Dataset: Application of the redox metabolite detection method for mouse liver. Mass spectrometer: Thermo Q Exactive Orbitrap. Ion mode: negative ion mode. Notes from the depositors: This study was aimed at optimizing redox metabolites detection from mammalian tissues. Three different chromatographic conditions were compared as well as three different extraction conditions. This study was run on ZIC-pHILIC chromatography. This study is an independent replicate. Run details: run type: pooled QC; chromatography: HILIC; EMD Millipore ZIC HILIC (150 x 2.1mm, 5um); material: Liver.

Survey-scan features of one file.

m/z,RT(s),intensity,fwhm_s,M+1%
426.860,3,1.6e4,5,-
167.108,6,1.7e4,8,-
167.038,8,2.5e4,20,-
116.072,8,1.9e4,12,-
212.075,8,1.6e4,9,-
699.482,8,1.6e4,3,-
201.077,9,1.6e4,9,-
139.077,11,2.2e4,9,-
173.118,11,2.1e4,12,-
132.930,11,1.8e4,9,-
107.934,11,1.7e4,11,-
172.106,11,1.6e4,8,-
221.182,12,3.3e4,5,-
257.925,12,1.8e4,8,-
206.047,12,1.6e4,18,-
192.103,12,1.5e4,12,-
216.854,14,8.3e4,9,-
162.960,14,5.8e4,9,-
131.037,14,5.2e4,8,-
156.943,14,2.7e4,17,-
156.921,14,2.0e4,9,-
394.966,14,1.9e4,8,-
273.883,14,1.9e4,12,-
138.031,14,1.9e4,17,-
84.991,14,1.8e4,8,-
120.020,14,1.6e4,12,-
336.870,14,1.5e4,6,-
127.015,14,1.5e4,8,-
265.163,15,2.6e4,9,-
207.945,15,2.3e4,12,-
91.030,15,1.8e4,8,-
224.931,15,1.7e4,7,-
121.004,15,1.5e4,6,-
213.150,17,1.8e4,18,-
126.092,17,1.6e4,17,-
93.019,18,3.7e4,21,-
159.067,18,3.1e4,36,-
123.045,18,2.2e4,20,-
225.150,18,1.9e4,5,-
295.228,18,1.7e4,5,-
167.058,18,1.5e4,6,-
162.960,20,5.6e4,14,-
179.056,20,2.9e4,20,-
141.938,20,2.2e4,14,-
154.943,20,1.9e4,14,-
135.020,20,1.8e4,15,-
290.902,20,1.7e4,23,-
183.066,20,1.6e4,8,-
131.071,21,2.7e4,59,-
139.077,21,2.4e4,11,-
236.174,21,1.9e4,17,-
153.992,21,1.9e4,32,-
94.978,21,1.8e4,15,-
297.917,21,1.6e4,11,-
162.093,21,1.5e4,9,-
116.072,23,2.2e4,18,-
183.139,23,2.0e4,14,-
699.482,23,2.0e4,9,-
141.019,23,1.7e4,21,-
275.169,23,1.6e4,21,-
166.051,23,1.6e4,17,-
157.051,24,2.6e4,21,-
139.015,24,1.9e4,51,-
102.064,24,1.7e4,17,-
119.025,24,1.6e4,11,-
381.232,24,1.6e4,12,-
118.993,24,1.5e4,8,-
234.150,24,1.5e4,9,-
397.227,26,1.7e4,6,-
221.082,26,1.7e4,6,-
166.066,26,1.6e4,9,-
197.082,26,1.6e4,6,-
169.135,26,1.5e4,6,-
192.911,26,1.5e4,8,-
310.178,26,1.5e4,5,-
206.163,26,1.5e4,8,-
394.966,27,4.4e4,3,-
131.036,27,4.3e4,6,-
118.927,27,2.0e4,6,-
293.143,27,1.9e4,15,-
136.052,27,1.8e4,8,-
273.883,27,1.6e4,8,-
271.228,27,1.5e4,5,-
221.182,29,2.9e4,12,-
235.134,29,2.2e4,5,-
119.050,29,1.9e4,9,-
166.958,29,1.6e4,20,-
97.030,30,2.3e4,33,-
350.871,30,1.7e4,17,-
162.960,32,5.8e4,17,-
131.035,32,2.7e4,18,-
167.108,32,2.1e4,6,-
212.075,32,1.8e4,24,-
167.037,32,1.8e4,6,-
156.943,34,2.7e4,12,-
132.930,34,2.2e4,15,-
80.012,34,1.9e4,29,-
131.036,35,3.4e4,29,-
197.155,35,2.8e4,32,-
141.938,35,1.9e4,21,-
